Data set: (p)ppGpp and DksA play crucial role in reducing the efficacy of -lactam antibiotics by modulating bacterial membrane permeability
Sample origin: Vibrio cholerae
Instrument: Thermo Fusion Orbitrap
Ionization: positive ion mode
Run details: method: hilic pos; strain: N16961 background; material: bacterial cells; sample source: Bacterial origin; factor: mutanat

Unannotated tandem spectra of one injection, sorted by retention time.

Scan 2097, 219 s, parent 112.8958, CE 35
idx  mass/charge  Relative intensity
1  50.0129  50
2  52.9172  45
3  54.9156  48
4  112.8964  100

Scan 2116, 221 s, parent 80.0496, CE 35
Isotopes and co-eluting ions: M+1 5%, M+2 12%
idx  mass/charge  Relative intensity
1  53.0389  7
2  80.0499  100

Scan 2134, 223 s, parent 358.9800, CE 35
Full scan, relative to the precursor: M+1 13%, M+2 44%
idx  mass/charge  Relative intensity
1  70.0938  9
2  72.0811  9
3  82.8959  10
4  88.0221  54
5  116.0534  100
6  128.9897  10
7  229.9738  11
8  262.9272  9
9  279.2008  10
10  358.9815  52

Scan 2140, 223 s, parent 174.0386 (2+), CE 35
idx  mass/charge  Relative intensity
1  57.3450  26
2  58.0653  24
3  64.3167  22
4  65.7642  25
5  71.2263  23
6  84.2490  21
7  86.4368  22
8  100.0760  62
9  144.0516  23
10  174.0392  100

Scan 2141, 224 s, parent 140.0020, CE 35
idx  mass/charge  Relative intensity
1  105.2208  96
2  114.1528  98
3  122.2098  97
4  122.7216  100

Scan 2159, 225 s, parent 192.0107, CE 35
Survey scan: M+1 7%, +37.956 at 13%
idx  mass/charge  Relative intensity
1  52.8957  52
2  91.0545  100
3  136.9536  62
4  171.0155  60
5  174.2052  61

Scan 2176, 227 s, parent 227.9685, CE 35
idx  mass/charge  Relative intensity
1  104.9968  92
2  111.9205  89
3  203.7941  100

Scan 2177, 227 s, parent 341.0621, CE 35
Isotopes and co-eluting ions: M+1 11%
idx  mass/charge  Relative intensity
1  73.9215  13
2  81.8678  11
3  114.8933  31
4  115.0020  12
5  117.1019  11
6  118.9050  12
7  149.9806  16
8  149.9967  15
9  150.0046  14
10  152.8423  11
11  176.2132  12
12  181.1606  13
13  190.0132  100
14  193.8372  12
15  283.2567  12

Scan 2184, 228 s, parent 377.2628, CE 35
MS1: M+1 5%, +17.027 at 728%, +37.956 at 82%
idx  mass/charge  Relative intensity
1  51.0771  55
2  52.0820  56
3  77.0256  61
4  112.8961  66
5  200.0894  65
6  218.8269  67
7  247.1778  73
8  368.2971  62
9  377.2648  100

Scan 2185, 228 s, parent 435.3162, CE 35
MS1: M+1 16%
idx  mass/charge  Relative intensity
1  52.0322  46
2  59.0607  61
3  78.9466  45
4  112.8962  100
5  296.8082  42
6  370.2393  46

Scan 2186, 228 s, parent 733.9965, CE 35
idx  mass/charge  Relative intensity
1  61.0313  91
2  86.0342  76
3  112.8963  100
4  152.0370  79
5  225.9875  82
6  339.8552  81
7  355.3116  97
8  394.3466  89

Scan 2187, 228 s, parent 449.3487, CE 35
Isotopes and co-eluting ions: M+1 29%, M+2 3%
idx  mass/charge  Relative intensity
1  107.0904  86
2  112.8961  100
3  113.0598  87
4  118.9419  86

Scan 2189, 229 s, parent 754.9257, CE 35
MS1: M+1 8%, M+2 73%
idx  mass/charge  Relative intensity
1  112.8962  100
2  181.8693  62
3  187.1209  48
4  218.0674  56
5  220.9009  58
6  241.1088  54
7  326.9068  77
8  329.7910  51
9  347.1243  54
10  350.0285  51
11  408.1118  57

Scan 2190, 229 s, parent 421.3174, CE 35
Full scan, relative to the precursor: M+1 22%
idx  mass/charge  Relative intensity
1  64.9156  19
2  112.8962  40
3  118.0539  19
4  146.9268  17
5  180.0229  20
6  205.2263  18
7  284.1789  18
8  286.8434  18
9  324.8612  20
10  376.2611  100

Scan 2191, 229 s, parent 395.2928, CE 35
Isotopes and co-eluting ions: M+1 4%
idx  mass/charge  Relative intensity
1  56.0246  6
2  85.8745  6
3  109.8859  6
4  112.8963  100
5  114.8936  7
6  174.9655  7
7  186.1131  8
8  286.2599  7
9  331.9383  7
10  369.4493  6
11  377.2658  7
12  378.2672  30
13  392.7422  6

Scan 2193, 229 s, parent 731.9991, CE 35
idx  mass/charge  Relative intensity
1  72.0897  86
2  79.0138  89
3  391.8369  90
4  415.3735  84
5  452.2198  81
6  476.9402  100

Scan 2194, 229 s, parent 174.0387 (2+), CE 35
idx  mass/charge  Relative intensity
1  52.9297  17
2  53.8018  17
3  54.1655  17
4  57.7103  18
5  73.6140  17
6  74.8897  18
7  85.6878  17
8  100.0761  38
9  101.8901  18
10  110.8027  21
11  114.8840  17
12  118.9009  17
13  133.0672  18
14  144.0812  19
15  146.6854  18
16  149.9774  31
17  149.9937  16
18  150.0019  21
19  156.0574  18
20  174.0395  100
21  227.2136  19

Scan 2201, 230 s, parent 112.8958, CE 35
idx  mass/charge  Relative intensity
1  50.5280  50
2  52.6465  46
3  71.4152  46
4  86.2111  52
5  88.3638  42
6  89.5699  53
7  112.8961  100

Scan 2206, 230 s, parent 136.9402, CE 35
idx  mass/charge  Relative intensity
1  54.9772  53
2  61.9904  51
3  74.0164  54
4  76.8954  57
5  81.0702  89
6  104.1401  52
7  112.0826  59
8  119.0357  100

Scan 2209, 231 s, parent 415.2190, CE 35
idx  mass/charge  Relative intensity
1  62.9297  15
2  112.8963  100
3  114.8937  94
4  116.8911  23
5  119.0859  39
6  364.8427  15
7  403.1628  15

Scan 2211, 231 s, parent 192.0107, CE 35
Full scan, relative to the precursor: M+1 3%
idx  mass/charge  Relative intensity
1  54.9820  64
2  91.0547  87
3  96.0603  63
4  149.9807  88
5  149.9890  100
6  149.9966  87
7  181.0103  65
8  183.2356  68

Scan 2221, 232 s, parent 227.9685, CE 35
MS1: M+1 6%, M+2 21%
idx  mass/charge  Relative intensity
1  50.0359  79
2  50.0452  85
3  95.9538  89
4  161.8083  91
5  177.9381  83
6  207.1681  86
7  217.0134  100
8  227.9707  99

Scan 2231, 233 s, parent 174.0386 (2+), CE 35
idx  mass/charge  Relative intensity
1  50.7756  14
2  57.8468  14
3  88.3268  16
4  100.0760  39
5  122.5732  15
6  164.9430  14
7  174.0393  100

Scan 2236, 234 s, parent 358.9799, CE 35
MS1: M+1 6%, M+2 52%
idx  mass/charge  Relative intensity
1  59.9905  14
2  77.0056  8
3  83.9162  10
4  88.0220  57
5  94.1004  9
6  112.8960  12
7  114.0916  14
8  116.0534  100
9  204.1034  10
10  227.0764  11
11  229.9734  20
12  236.0262  10
13  305.3276  10
14  358.9814  64

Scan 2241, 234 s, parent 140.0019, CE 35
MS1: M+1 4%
idx  mass/charge  Relative intensity
1  50.0522  61
2  63.0245  60
3  69.0337  100
4  103.9147  55
5  137.8474  60

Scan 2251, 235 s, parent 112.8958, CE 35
idx  mass/charge  Relative intensity
1  68.9468  34
2  107.8887  34
3  112.8961  100

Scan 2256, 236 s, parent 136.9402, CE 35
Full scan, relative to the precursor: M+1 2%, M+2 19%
idx  mass/charge  Relative intensity
1  81.0702  100
2  119.0357  82

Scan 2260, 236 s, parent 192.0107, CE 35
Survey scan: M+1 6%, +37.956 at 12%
idx  mass/charge  Relative intensity
1  75.5946  82
2  78.7130  83
3  81.6964  100
4  85.4727  95
5  104.0016  84
6  116.5073  88
7  151.2805  94
8  157.0464  91

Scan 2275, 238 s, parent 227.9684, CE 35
idx  mass/charge  Relative intensity
1  52.0417  96
2  57.0701  92
3  59.0613  95
4  125.9106  100
5  133.0246  91

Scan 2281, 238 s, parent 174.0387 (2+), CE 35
idx  mass/charge  Relative intensity
1  50.4968  19
2  51.1894  22
3  61.1324  24
4  64.5727  21
5  67.9098  21
6  91.8092  20
7  92.7935  20
8  93.5978  21
9  100.0762  50
10  103.5903  20
11  108.8314  21
12  117.8538  20
13  118.1454  19
14  120.0768  24
15  132.0811  20
16  139.4106  24
17  163.7991  20
18  174.0399  100
19  197.8611  22
20  266.1836  22
21  290.7906  24
22  293.0290  24

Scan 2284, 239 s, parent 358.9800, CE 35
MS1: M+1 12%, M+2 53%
idx  mass/charge  Relative intensity
1  59.9906  16
2  70.0820  10
3  74.8838  10
4  88.0221  49
5  102.8624  9
6  114.0917  21
7  116.0534  100
8  210.1828  10
9  229.9739  12
10  243.8725  10
11  358.9818  52

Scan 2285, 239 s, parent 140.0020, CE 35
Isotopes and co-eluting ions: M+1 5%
idx  mass/charge  Relative intensity
1  69.0236  91
2  88.9428  100
3  99.0390  100
4  101.0724  99
5  114.9608  96

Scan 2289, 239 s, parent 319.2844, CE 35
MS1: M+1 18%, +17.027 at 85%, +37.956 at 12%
idx  mass/charge  Relative intensity
1  59.0493  21
2  112.8964  100
3  165.0692  20
4  199.1088  18
5  241.3018  21
6  257.8446  18

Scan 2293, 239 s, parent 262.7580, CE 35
idx  mass/charge  Relative intensity
1  59.0495  14
2  103.0758  8
3  112.8963  100
4  114.8935  47

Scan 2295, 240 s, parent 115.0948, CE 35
idx  mass/charge  Relative intensity
1  69.0702  34
2  115.0954  100

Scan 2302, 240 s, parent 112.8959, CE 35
idx  mass/charge  Relative intensity
1  65.0967  22
2  66.0923  16
3  92.9165  16
4  112.8962  100

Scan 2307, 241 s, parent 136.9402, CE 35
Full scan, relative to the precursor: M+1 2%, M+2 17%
idx  mass/charge  Relative intensity
1  63.0095  43
2  81.0704  50
3  119.0357  100
4  128.9344  37

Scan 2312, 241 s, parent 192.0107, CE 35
idx  mass/charge  Relative intensity
1  68.9053  80
2  88.0854  94
3  91.0546  100
4  108.0730  83
5  110.9731  76
6  172.1363  78

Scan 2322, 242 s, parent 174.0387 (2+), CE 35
idx  mass/charge  Relative intensity
1  50.2306  61
2  54.9875  50
3  55.7476  61
4  63.5598  53
5  65.7572  56
6  68.2091  47
7  69.8158  46
8  70.0858  49
9  75.8995  53
10  78.0787  49
11  86.8089  54
12  100.0761  98
13  104.3225  60
14  165.4020  49
15  174.0390  100
16  227.0617  59
17  258.0289  60
18  268.1485  67

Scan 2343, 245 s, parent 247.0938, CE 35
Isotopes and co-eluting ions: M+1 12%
idx  mass/charge  Relative intensity
1  112.8964  41
2  114.8936  25
3  136.0624  100
4  141.0978  6
5  247.0948  13

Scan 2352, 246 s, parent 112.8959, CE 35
idx  mass/charge  Relative intensity
1  61.1801  44
2  65.4729  42
3  65.7134  38
4  68.4635  42
5  77.5689  49
6  112.8961  100

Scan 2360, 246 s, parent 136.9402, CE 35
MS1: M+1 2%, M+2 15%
idx  mass/charge  Relative intensity
1  55.0372  37
2  56.0234  35
3  67.0602  38
4  81.0703  53
5  94.0413  39
6  94.8674  38
7  110.9158  43
8  113.8547  39
9  119.0357  100

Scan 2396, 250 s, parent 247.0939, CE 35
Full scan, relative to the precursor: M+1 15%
idx  mass/charge  Relative intensity
1  58.0446  5
2  67.9414  5
3  112.8963  38
4  114.8935  24
5  136.0624  100
6  167.8956  6
7  247.0946  14

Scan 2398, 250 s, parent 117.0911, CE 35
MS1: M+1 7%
idx  mass/charge  Relative intensity
1  70.0654  17
2  72.0446  60
3  72.0812  100
4  89.0268  17

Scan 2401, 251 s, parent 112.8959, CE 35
idx  mass/charge  Relative intensity
1  69.9202  33
2  72.0466  31
3  112.8961  100

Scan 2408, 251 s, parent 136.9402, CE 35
idx  mass/charge  Relative intensity
1  81.0703  41
2  82.0537  28
3  106.9182  35
4  119.0358  100

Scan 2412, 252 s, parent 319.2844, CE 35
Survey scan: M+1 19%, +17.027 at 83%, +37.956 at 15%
idx  mass/charge  Relative intensity
1  59.0495  19
2  112.8961  100
3  122.0256  15
4  131.0559  15
5  226.9857  15
6  251.1791  13

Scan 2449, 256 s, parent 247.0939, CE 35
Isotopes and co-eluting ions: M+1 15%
idx  mass/charge  Relative intensity
1  112.8964  39
2  114.8935  19
3  136.0624  100
4  149.9765  6
5  149.9905  7
6  149.9977  7
7  150.0042  8
8  150.0109  6
9  247.0944  24

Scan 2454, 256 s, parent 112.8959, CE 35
idx  mass/charge  Relative intensity
1  76.0076  31
2  112.8961  100

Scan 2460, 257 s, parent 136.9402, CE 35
idx  mass/charge  Relative intensity
1  81.0701  100
2  119.0357  97
3  124.8657  86

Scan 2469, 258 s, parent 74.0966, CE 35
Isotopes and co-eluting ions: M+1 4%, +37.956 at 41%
idx  mass/charge  Relative intensity
1  50.3438  8
2  58.4650  7
3  59.3064  8
4  67.1609  9
5  74.0969  100

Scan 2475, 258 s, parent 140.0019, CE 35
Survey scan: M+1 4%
idx  mass/charge  Relative intensity
1  54.2862  95
2  57.1298  87
3  57.3713  77
4  65.3851  100
5  73.0059  93
6  89.5162  100
7  92.6027  87
8  94.5828  85
9  123.2431  82

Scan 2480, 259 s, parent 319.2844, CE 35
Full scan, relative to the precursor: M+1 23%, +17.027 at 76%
idx  mass/charge  Relative intensity
1  59.0494  19
2  81.9844  13
3  112.8962  100
4  121.0615  13
5  233.0534  16
6  260.1270  17
7  274.0313  16

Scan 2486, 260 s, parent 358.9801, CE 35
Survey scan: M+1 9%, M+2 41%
idx  mass/charge  Relative intensity
1  59.9905  10
2  78.8852  9
3  81.0561  8
4  81.9192  8
5  88.0219  48
6  112.8962  14
7  116.0535  100
8  166.0387  8
9  174.8613  9
10  190.9112  9
11  200.1530  8
12  209.2324  9
13  229.9736  18
14  241.8576  8
15  248.7778  9
16  358.9812  50

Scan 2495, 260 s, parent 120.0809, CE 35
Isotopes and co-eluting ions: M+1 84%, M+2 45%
idx  mass/charge  Relative intensity
1  60.0848  25
2  77.9036  26
3  91.0546  33
4  91.9553  22
5  95.0493  27
6  95.9815  25
7  97.0575  26
8  103.0548  76
9  120.0812  100

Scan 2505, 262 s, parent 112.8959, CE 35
idx  mass/charge  Relative intensity
1  50.0442  32
2  62.0100  33
3  96.8813  33
4  112.8961  100

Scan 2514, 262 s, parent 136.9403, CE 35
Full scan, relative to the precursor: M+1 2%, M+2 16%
idx  mass/charge  Relative intensity
1  51.0629  50
2  59.0037  59
3  59.0056  45
4  96.0730  48
5  119.0356  100

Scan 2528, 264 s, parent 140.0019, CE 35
idx  mass/charge  Relative intensity
1  52.8318  98
2  69.1093  93
3  86.9270  89
4  90.6693  100
5  93.2190  94
6  116.1985  96
7  120.1516  98

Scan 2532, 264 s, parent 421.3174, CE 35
idx  mass/charge  Relative intensity
1  59.9036  21
2  105.1377  26
3  107.9272  26
4  112.8961  100
5  114.8938  26
6  242.8742  25
7  306.0478  25
8  376.2624  36

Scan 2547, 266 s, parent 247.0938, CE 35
idx  mass/charge  Relative intensity
1  76.9193  6
2  112.8963  37
3  114.8934  26
4  136.0624  100
5  140.1230  6
6  181.2069  6
7  215.1795  7
8  247.0947  15
